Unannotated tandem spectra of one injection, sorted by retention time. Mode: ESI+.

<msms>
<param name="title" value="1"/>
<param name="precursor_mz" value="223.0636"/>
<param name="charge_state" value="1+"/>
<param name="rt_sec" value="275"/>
<mass_to_charge>223.064 217.023 69.062 213.229</mass_to_charge>
<RelativeIntensity>100 24 24 22</RelativeIntensity>
</msms>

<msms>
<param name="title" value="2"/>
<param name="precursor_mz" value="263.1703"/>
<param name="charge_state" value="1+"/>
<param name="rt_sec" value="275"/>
<mass_to_charge>161.066 119.019 179.076 137.029 161.039 179.051 203.112 101.009 221.123 101.950 160.046</mass_to_charge>
<RelativeIntensity>100 94 90 69 21 17 9 8 5 4 4</RelativeIntensity>
</msms>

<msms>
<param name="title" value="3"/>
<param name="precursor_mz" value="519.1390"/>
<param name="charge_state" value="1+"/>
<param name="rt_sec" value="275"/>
<mass_to_charge>86.130 101.670 249.178 123.495 214.888 96.753 115.385 68.849 67.520</mass_to_charge>
<RelativeIntensity>100 97 93 93 90 89 80 73 66</RelativeIntensity>
</msms>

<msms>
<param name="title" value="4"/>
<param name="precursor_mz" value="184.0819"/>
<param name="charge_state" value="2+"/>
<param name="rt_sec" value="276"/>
<mass_to_charge>119.019 137.030 142.035 160.045 161.066 179.076 101.009 140.663 150.729 198.455 96.389</mass_to_charge>
<RelativeIntensity>100 66 48 14 13 11 6 5 4 4 4</RelativeIntensity>
</msms>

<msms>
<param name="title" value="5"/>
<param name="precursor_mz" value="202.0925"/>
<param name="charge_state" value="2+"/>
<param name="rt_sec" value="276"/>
<mass_to_charge>160.045 178.056 142.035 119.019 137.029 100.536 196.726 129.475 177.708 142.004</mass_to_charge>
<RelativeIntensity>100 77 22 7 6 4 4 4 4 4</RelativeIntensity>
</msms>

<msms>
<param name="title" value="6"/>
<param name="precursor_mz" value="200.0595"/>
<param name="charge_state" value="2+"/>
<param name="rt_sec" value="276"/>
<mass_to_charge>134.996 116.986 176.983 98.976 153.007 153.967 116.108 116.972 114.983 135.032 133.827 97.384 52.828 135.420 110.335 70.786</mass_to_charge>
<RelativeIntensity>100 87 54 54 46 16 13 11 11 10 8 8 7 7 7 6</RelativeIntensity>
</msms>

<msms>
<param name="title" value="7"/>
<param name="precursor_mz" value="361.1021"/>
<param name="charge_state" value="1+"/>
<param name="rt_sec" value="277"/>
<mass_to_charge>277.008 204.764 60.937 277.093 160.052 117.019 70.926</mass_to_charge>
<RelativeIntensity>100 41 38 37 35 35 30</RelativeIntensity>
</msms>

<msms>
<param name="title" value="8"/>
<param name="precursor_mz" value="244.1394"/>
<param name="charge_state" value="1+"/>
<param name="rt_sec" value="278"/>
<mass_to_charge>119.019 161.066 137.029 179.076 142.035 160.045 161.041 101.009 179.052 184.082</mass_to_charge>
<RelativeIntensity>100 83 71 66 58 36 9 7 5 4</RelativeIntensity>
</msms>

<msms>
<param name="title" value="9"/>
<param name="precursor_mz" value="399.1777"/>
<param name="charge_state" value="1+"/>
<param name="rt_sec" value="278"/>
<mass_to_charge>399.177 295.168 53.063 65.936</mass_to_charge>
<RelativeIntensity>100 38 35 31</RelativeIntensity>
</msms>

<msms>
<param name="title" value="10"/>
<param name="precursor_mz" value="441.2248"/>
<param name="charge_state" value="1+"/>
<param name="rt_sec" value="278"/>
<mass_to_charge>441.222 266.616 111.429 112.842 59.380 54.831</mass_to_charge>
<RelativeIntensity>100 84 75 71 71 65</RelativeIntensity>
</msms>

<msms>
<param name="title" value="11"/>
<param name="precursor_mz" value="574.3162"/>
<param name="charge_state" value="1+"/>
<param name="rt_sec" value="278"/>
<mass_to_charge>337.161 307.207 133.945 63.015 118.121 59.088 73.976</mass_to_charge>
<RelativeIntensity>100 89 87 82 81 77 77</RelativeIntensity>
</msms>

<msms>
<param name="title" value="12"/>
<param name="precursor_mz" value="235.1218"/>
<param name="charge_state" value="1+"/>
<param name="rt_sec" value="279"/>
<mass_to_charge>118.123 219.718 67.459 95.354 53.458 53.618 61.395</mass_to_charge>
<RelativeIntensity>100 93 86 75 72 70 70</RelativeIntensity>
</msms>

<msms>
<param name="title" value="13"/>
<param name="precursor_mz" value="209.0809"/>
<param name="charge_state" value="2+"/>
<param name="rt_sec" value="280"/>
<mass_to_charge>135.080 149.023 167.055 107.049</mass_to_charge>
<RelativeIntensity>100 30 16 8</RelativeIntensity>
</msms>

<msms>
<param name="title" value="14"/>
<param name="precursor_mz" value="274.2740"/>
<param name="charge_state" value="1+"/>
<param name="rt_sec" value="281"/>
<mass_to_charge>274.273 113.869 140.764 90.764 88.337 229.436 73.354 62.374 84.832 60.856</mass_to_charge>
<RelativeIntensity>100 24 23 23 22 21 21 19 19 18</RelativeIntensity>
</msms>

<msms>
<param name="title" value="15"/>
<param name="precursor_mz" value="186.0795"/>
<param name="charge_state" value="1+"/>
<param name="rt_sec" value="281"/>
<mass_to_charge>121.017 139.027 144.033 51.035 137.833</mass_to_charge>
<RelativeIntensity>100 55 48 22 22</RelativeIntensity>
</msms>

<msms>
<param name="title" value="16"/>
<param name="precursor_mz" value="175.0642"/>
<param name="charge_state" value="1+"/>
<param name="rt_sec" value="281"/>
<mass_to_charge>104.641 150.870 138.636 92.219 93.687 79.333 61.659</mass_to_charge>
<RelativeIntensity>100 99 96 90 88 79 72</RelativeIntensity>
</msms>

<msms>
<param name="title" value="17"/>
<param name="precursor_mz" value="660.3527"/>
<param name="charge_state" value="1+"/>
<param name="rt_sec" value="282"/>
<mass_to_charge>452.011 76.238 95.033 164.165 61.804 59.450 68.498</mass_to_charge>
<RelativeIntensity>100 89 88 82 81 77 77</RelativeIntensity>
</msms>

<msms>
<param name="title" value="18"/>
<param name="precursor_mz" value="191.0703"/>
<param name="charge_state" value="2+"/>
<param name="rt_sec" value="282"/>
<mass_to_charge>149.023 135.081 167.056 107.049</mass_to_charge>
<RelativeIntensity>100 28 9 7</RelativeIntensity>
</msms>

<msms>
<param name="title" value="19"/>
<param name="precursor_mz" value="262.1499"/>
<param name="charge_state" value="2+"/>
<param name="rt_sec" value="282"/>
<mass_to_charge>160.045 178.056 142.035 118.035 119.020</mass_to_charge>
<RelativeIntensity>100 67 12 5 4</RelativeIntensity>
</msms>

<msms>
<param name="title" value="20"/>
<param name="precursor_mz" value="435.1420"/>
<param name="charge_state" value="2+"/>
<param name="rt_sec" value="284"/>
<mass_to_charge>399.164 417.174 361.150 275.273 59.350 89.189 133.201 67.936 99.244 117.853 66.015 71.782</mass_to_charge>
<RelativeIntensity>100 61 44 40 35 34 34 33 33 33 29 28</RelativeIntensity>
</msms>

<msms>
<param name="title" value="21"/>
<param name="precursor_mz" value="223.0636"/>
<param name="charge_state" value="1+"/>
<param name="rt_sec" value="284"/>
<mass_to_charge>223.064 92.161 190.426 120.931 131.342 50.714 60.449</mass_to_charge>
<RelativeIntensity>100 30 24 23 22 19 18</RelativeIntensity>
</msms>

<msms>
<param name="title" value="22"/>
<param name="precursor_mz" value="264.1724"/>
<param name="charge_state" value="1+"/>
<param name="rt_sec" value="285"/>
<mass_to_charge>162.067 119.019 180.077 120.020 138.030 162.043 180.054 179.076 161.066 137.030 225.043 144.032 223.064 204.115 90.933 75.946 50.080</mass_to_charge>
<RelativeIntensity>100 78 76 69 57 54 44 43 40 34 26 12 11 10 9 8 7</RelativeIntensity>
</msms>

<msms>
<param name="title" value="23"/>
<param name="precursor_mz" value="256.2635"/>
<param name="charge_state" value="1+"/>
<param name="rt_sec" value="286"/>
<mass_to_charge>256.263 96.912 184.941</mass_to_charge>
<RelativeIntensity>100 14 13</RelativeIntensity>
</msms>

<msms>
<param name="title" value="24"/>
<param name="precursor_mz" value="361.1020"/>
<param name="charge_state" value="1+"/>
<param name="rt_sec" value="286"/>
<mass_to_charge>277.008 258.996 295.980 116.986 98.976 189.189 261.268 204.197 286.742 70.880 257.149 57.029 59.954 54.052</mass_to_charge>
<RelativeIntensity>100 35 16 11 7 6 5 5 5 5 4 4 4 4</RelativeIntensity>
</msms>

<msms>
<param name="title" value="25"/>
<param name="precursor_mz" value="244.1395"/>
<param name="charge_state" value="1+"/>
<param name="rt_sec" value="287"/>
<mass_to_charge>119.019 161.066 179.076 137.029 142.035 160.045 101.009 184.081</mass_to_charge>
<RelativeIntensity>100 88 75 69 62 31 10 5</RelativeIntensity>
</msms>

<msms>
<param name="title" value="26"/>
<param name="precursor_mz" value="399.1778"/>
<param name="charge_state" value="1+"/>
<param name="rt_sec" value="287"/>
<mass_to_charge>399.176 59.061 81.975 80.947</mass_to_charge>
<RelativeIntensity>100 56 49 49</RelativeIntensity>
</msms>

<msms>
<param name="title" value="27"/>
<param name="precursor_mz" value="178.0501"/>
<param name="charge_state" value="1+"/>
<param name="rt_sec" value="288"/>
<mass_to_charge>153.967 172.284 144.755 51.870 91.629 130.583 65.053</mass_to_charge>
<RelativeIntensity>100 64 63 58 58 54 54</RelativeIntensity>
</msms>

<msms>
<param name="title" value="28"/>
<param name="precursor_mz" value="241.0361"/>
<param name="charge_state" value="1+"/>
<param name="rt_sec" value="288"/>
<mass_to_charge>116.986 176.983 134.996 98.976 158.012 225.043 158.973 153.007 176.023 140.002 177.044 114.983 223.064 157.029 174.976 175.986 158.049</mass_to_charge>
<RelativeIntensity>100 90 80 79 56 47 27 27 16 15 15 12 12 10 10 9 7</RelativeIntensity>
</msms>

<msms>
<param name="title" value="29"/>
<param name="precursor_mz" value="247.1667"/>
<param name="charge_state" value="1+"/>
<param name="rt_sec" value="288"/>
<mass_to_charge>124.087 104.993 205.988 205.004 140.004 163.019 104.023 195.066</mass_to_charge>
<RelativeIntensity>100 37 25 11 7 7 5 5</RelativeIntensity>
</msms>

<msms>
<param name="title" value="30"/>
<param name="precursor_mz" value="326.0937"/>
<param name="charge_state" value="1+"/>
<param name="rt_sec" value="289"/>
<mass_to_charge>261.030 117.958 323.707 215.191 222.255 53.001</mass_to_charge>
<RelativeIntensity>100 50 50 48 47 36</RelativeIntensity>
</msms>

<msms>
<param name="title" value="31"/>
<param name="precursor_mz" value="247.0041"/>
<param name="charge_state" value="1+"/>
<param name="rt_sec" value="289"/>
<mass_to_charge>124.087 104.993 205.987 205.005</mass_to_charge>
<RelativeIntensity>100 26 14 6</RelativeIntensity>
</msms>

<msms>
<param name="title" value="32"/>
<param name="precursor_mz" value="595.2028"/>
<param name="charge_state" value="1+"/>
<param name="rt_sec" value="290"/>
<mass_to_charge>59.061 252.015 517.952 372.097 199.007 127.147 515.543 160.146</mass_to_charge>
<RelativeIntensity>100 44 41 41 39 35 34 34</RelativeIntensity>
</msms>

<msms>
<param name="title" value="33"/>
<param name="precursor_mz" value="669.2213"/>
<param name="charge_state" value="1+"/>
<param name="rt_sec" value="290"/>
<mass_to_charge>59.061 231.137 295.360 162.108 400.086</mass_to_charge>
<RelativeIntensity>100 78 68 60 56</RelativeIntensity>
</msms>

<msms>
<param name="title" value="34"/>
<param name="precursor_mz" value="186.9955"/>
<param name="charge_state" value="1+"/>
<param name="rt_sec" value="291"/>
<mass_to_charge>104.993 145.097 52.591 70.216</mass_to_charge>
<RelativeIntensity>100 22 11 11</RelativeIntensity>
</msms>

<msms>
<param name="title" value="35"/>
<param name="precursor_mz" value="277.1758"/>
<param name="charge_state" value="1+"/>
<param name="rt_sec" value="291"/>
<mass_to_charge>277.175 174.112 130.086 100.077 84.869 52.897</mass_to_charge>
<RelativeIntensity>100 51 35 32 27 24</RelativeIntensity>
</msms>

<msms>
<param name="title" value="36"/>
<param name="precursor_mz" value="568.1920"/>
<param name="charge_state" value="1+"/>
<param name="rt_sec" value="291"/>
<mass_to_charge>52.954 222.939 115.930 85.116 129.132</mass_to_charge>
<RelativeIntensity>100 97 93 88 82</RelativeIntensity>
</msms>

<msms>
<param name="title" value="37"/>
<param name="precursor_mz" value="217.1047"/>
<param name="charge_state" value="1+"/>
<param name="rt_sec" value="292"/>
<mass_to_charge>217.105 141.112 189.864 52.929</mass_to_charge>
<RelativeIntensity>100 10 9 7</RelativeIntensity>
</msms>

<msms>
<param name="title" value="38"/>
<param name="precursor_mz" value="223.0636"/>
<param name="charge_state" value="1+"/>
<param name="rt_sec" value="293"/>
<mass_to_charge>223.063 207.033 125.097 67.891</mass_to_charge>
<RelativeIntensity>100 18 13 9</RelativeIntensity>
</msms>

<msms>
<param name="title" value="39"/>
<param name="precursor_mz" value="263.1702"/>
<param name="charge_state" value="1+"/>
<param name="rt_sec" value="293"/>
<mass_to_charge>161.066 119.019 179.076 137.029 104.993 230.803 246.839 101.009 106.919</mass_to_charge>
<RelativeIntensity>100 84 76 57 14 10 9 9 8</RelativeIntensity>
</msms>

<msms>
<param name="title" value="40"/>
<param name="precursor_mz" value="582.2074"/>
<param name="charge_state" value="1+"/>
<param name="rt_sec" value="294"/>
<mass_to_charge>565.202 222.178 412.947 313.851</mass_to_charge>
<RelativeIntensity>100 100 89 80</RelativeIntensity>
</msms>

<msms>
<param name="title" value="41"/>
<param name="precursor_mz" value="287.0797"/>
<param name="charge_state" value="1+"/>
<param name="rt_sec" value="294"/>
<mass_to_charge>227.022 284.825 202.020 124.025 68.007 73.883 66.983</mass_to_charge>
<RelativeIntensity>100 70 64 64 55 50 50</RelativeIntensity>
</msms>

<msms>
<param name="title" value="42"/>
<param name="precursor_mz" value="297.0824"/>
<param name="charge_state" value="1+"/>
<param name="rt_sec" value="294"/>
<mass_to_charge>283.030 281.051 91.058 256.264 266.998 73.048 116.068 225.043 199.985 161.928</mass_to_charge>
<RelativeIntensity>100 35 34 23 14 13 10 9 9 9</RelativeIntensity>
</msms>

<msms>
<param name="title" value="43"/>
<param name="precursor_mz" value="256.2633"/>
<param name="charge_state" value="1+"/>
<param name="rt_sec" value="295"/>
<mass_to_charge>256.262 118.673 189.321 128.676 65.543 54.250 52.347 55.807 56.718 51.744</mass_to_charge>
<RelativeIntensity>100 23 20 18 16 16 16 15 14 14</RelativeIntensity>
</msms>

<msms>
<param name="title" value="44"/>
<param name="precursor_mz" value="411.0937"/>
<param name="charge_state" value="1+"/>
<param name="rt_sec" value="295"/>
<mass_to_charge>411.092 64.904 58.044 147.193 56.059</mass_to_charge>
<RelativeIntensity>100 80 70 68 54</RelativeIntensity>
</msms>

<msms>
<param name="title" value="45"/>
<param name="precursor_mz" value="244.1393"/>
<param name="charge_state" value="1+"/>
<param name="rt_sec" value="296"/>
<mass_to_charge>119.019 161.066 179.076 142.035 137.029 160.045 137.880 184.081 114.019</mass_to_charge>
<RelativeIntensity>100 73 70 64 64 29 6 6 5</RelativeIntensity>
</msms>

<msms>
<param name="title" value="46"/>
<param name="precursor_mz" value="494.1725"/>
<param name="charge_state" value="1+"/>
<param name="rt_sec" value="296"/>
<mass_to_charge>216.162 79.273 228.538 147.955 73.146 60.128 75.754 111.572 96.659 74.475 52.891 50.413</mass_to_charge>
<RelativeIntensity>100 92 90 84 81 80 77 76 73 69 67 57</RelativeIntensity>
</msms>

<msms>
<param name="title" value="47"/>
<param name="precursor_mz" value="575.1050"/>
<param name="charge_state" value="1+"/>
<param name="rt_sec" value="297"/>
<mass_to_charge>431.840 93.462 176.354 86.063 112.912 64.252 69.402</mass_to_charge>
<RelativeIntensity>100 83 78 75 75 73 66</RelativeIntensity>
</msms>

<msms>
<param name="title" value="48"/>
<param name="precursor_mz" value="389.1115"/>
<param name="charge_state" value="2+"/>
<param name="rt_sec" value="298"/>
<mass_to_charge>225.043 223.064 180.212 299.062 108.883 289.915 56.222 80.661 78.268 192.735 53.315</mass_to_charge>
<RelativeIntensity>100 82 71 70 65 65 59 58 57 57 51</RelativeIntensity>
</msms>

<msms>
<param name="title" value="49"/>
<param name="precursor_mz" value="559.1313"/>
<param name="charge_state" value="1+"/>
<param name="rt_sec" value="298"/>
<mass_to_charge>559.129 368.930 464.804 359.152 215.262 525.252 387.135 220.072 214.931</mass_to_charge>
<RelativeIntensity>100 42 41 36 36 35 34 34 32</RelativeIntensity>
</msms>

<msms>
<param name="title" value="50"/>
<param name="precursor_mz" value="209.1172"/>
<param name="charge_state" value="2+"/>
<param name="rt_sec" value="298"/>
<mass_to_charge>167.055 135.081 149.023 149.045 169.035</mass_to_charge>
<RelativeIntensity>100 32 13 10 4</RelativeIntensity>
</msms>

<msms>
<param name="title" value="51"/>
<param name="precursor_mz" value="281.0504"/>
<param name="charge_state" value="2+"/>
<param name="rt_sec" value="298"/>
<mass_to_charge>299.061 283.030 111.492 175.845 64.322 56.539 74.536 87.479</mass_to_charge>
<RelativeIntensity>100 28 18 16 14 14 13 13</RelativeIntensity>
</msms>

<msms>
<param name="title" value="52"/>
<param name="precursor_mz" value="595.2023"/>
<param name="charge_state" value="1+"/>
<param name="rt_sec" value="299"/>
<mass_to_charge>59.061 483.249 202.014 541.794 64.989 64.986</mass_to_charge>
<RelativeIntensity>100 47 46 41 39 33</RelativeIntensity>
</msms>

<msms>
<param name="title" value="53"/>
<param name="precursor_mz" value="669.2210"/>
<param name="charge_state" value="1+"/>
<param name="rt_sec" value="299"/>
<mass_to_charge>59.061 577.966 403.500 248.506 162.744 215.446 63.786 70.001</mass_to_charge>
<RelativeIntensity>100 46 45 43 41 41 37 36</RelativeIntensity>
</msms>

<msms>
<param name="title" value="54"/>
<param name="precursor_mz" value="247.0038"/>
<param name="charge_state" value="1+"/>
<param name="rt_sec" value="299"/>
<mass_to_charge>124.087 104.993 205.987 188.043 100.060 140.102 61.043</mass_to_charge>
<RelativeIntensity>100 38 20 18 15 14 13</RelativeIntensity>
</msms>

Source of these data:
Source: Homo sapiens
Instrument: Thermo Scientific Q Exactive Orbitrap
Sample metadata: material: cerebrospinal fluid; clinical group: secondary progressive multiple sclerosis; treatment: intracerebroventricular transplantation of allogeneic neural stem cells; method: lipidomics positive mode; time: 12 months after transplantation; time group: FU12
Dataset: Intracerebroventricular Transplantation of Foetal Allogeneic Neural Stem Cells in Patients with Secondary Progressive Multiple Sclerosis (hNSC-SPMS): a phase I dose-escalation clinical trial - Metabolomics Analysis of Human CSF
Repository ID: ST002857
